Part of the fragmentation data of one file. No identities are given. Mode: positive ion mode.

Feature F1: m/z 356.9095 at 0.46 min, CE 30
50.007 (57), 61.020 (59), 74.904 (49), 90.977 (999), 92.916 (52), 96.088 (56), 96.865 (78), 103.016 (54), 123.063 (60), 170.125 (50), 172.215 (50), 194.868 (49), 220.935 (808), 227.105 (62), 272.849 (51), 276.010 (61), 288.926 (62), 316.372 (54)

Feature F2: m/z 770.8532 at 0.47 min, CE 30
90.977 (129), 158.964 (215), 226.952 (999), 362.927 (88)

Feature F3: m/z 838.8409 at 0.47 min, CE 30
90.978 (76), 158.964 (127), 226.952 (999), 294.939 (43), 362.927 (104)

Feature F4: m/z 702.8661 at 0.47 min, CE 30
90.977 (167), 158.964 (272), 226.952 (999)

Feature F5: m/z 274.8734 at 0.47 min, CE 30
122.925 (999)

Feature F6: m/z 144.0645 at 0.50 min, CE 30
84.961 (754), 114.957 (294), 116.972 (999), 117.980 (257), 132.967 (264), 144.064 (340)

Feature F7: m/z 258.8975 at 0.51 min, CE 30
122.925 (999)

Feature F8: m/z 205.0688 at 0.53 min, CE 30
69.035 (16), 90.977 (19), 96.862 (25), 96.867 (16), 142.135 (14), 184.002 (16), 195.913 (32), 205.069 (999)

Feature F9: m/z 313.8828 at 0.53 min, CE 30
61.049 (960), 65.907 (485), 96.865 (819), 102.106 (547), 118.978 (999), 155.895 (546), 172.899 (512), 201.118 (573), 212.238 (606), 239.304 (506), 303.762 (525), 303.900 (829)

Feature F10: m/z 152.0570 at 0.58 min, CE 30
52.026 (59), 58.066 (609), 59.010 (58), 59.074 (784), 60.997 (79), 88.987 (67), 96.864 (83), 101.026 (115), 107.961 (245), 111.011 (60), 118.124 (61), 128.020 (114), 129.021 (437), 147.031 (166), 152.058 (999)

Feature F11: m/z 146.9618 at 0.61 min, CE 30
55.907 (331), 69.934 (329), 73.061 (322), 97.862 (382), 105.095 (338), 111.044 (327), 118.140 (356), 123.965 (999), 134.890 (439)

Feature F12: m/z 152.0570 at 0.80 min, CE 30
58.066 (613), 58.937 (135), 59.074 (999), 60.898 (256), 107.960 (490), 128.019 (184), 129.021 (478)

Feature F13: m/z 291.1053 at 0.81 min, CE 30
86.122 (46), 166.900 (46), 167.896 (37), 176.066 (38), 247.100 (45), 291.105 (999)

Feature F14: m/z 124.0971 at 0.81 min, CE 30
83.061 (999), 107.061 (245)

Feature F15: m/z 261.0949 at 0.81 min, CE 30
156.982 (9), 237.909 (14), 261.095 (999)

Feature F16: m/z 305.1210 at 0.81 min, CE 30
67.911 (11), 121.134 (12), 205.228 (12), 244.301 (13), 246.093 (14), 273.880 (12), 290.281 (14), 305.121 (999)

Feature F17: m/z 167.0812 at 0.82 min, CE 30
50.039 (39), 84.961 (841), 96.866 (52), 102.971 (112), 107.086 (103), 109.052 (36), 143.997 (71), 149.096 (51), 167.080 (999)

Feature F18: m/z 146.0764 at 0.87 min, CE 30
57.034 (803), 118.968 (999), 134.962 (348)

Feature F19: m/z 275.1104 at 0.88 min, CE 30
52.897 (31), 55.999 (29), 89.036 (31), 97.092 (30), 154.840 (30), 180.819 (30), 226.893 (67), 275.110 (999)

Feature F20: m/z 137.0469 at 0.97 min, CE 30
55.004 (23), 60.061 (22), 60.902 (59), 61.012 (26), 72.061 (29), 105.001 (48), 110.036 (40), 112.086 (30), 119.036 (29), 137.046 (999)

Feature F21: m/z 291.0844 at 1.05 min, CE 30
53.950 (188), 57.015 (191), 60.059 (485), 60.893 (358), 78.106 (191), 87.990 (211), 91.872 (191), 96.866 (450), 119.153 (181), 124.113 (200), 125.894 (193), 128.925 (233), 159.028 (999), 204.059 (222), 240.046 (188)

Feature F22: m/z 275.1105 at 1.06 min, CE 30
54.954 (19), 77.034 (15), 86.865 (16), 95.001 (15), 96.042 (17), 96.864 (18), 101.855 (16), 126.926 (16), 158.816 (16), 159.946 (17), 164.934 (15), 187.111 (16), 191.808 (20), 208.883 (22), 226.894 (44), 234.033 (16), 261.949 (17), 275.110 (999)

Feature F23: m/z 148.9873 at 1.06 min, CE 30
50.277 (841), 59.530 (999), 61.328 (988), 64.916 (853), 107.907 (985)

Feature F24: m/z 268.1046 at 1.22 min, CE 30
136.062 (999), 268.104 (52)

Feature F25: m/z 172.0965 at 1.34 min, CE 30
89.941 (98), 107.951 (137), 125.962 (150), 130.967 (339), 148.977 (999), 166.988 (75), 172.097 (661)

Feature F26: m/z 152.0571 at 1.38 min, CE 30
58.066 (711), 59.074 (999), 75.957 (100), 86.928 (120), 101.026 (202), 101.038 (116), 106.004 (108), 107.960 (429), 112.084 (106), 119.036 (124), 128.019 (147), 129.021 (730), 147.031 (206)

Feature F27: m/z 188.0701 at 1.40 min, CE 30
50.955 (183), 78.960 (166), 96.867 (228), 128.070 (239), 134.152 (192), 146.081 (332), 153.091 (335), 177.920 (198), 188.069 (999)

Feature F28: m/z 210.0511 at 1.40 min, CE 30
60.070 (78), 61.019 (23), 92.118 (20), 96.863 (35), 96.868 (25), 97.056 (20), 151.104 (19), 204.939 (35), 210.050 (999)

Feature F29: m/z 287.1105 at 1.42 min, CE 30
54.042 (22), 59.039 (23), 60.059 (46), 61.030 (42), 96.866 (38), 115.905 (24), 118.154 (21), 151.148 (23), 155.006 (31), 201.027 (23), 235.095 (24), 287.110 (999)

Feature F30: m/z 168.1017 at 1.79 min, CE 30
84.933 (92), 84.961 (221), 89.061 (120), 150.055 (144), 161.979 (107), 168.100 (999)
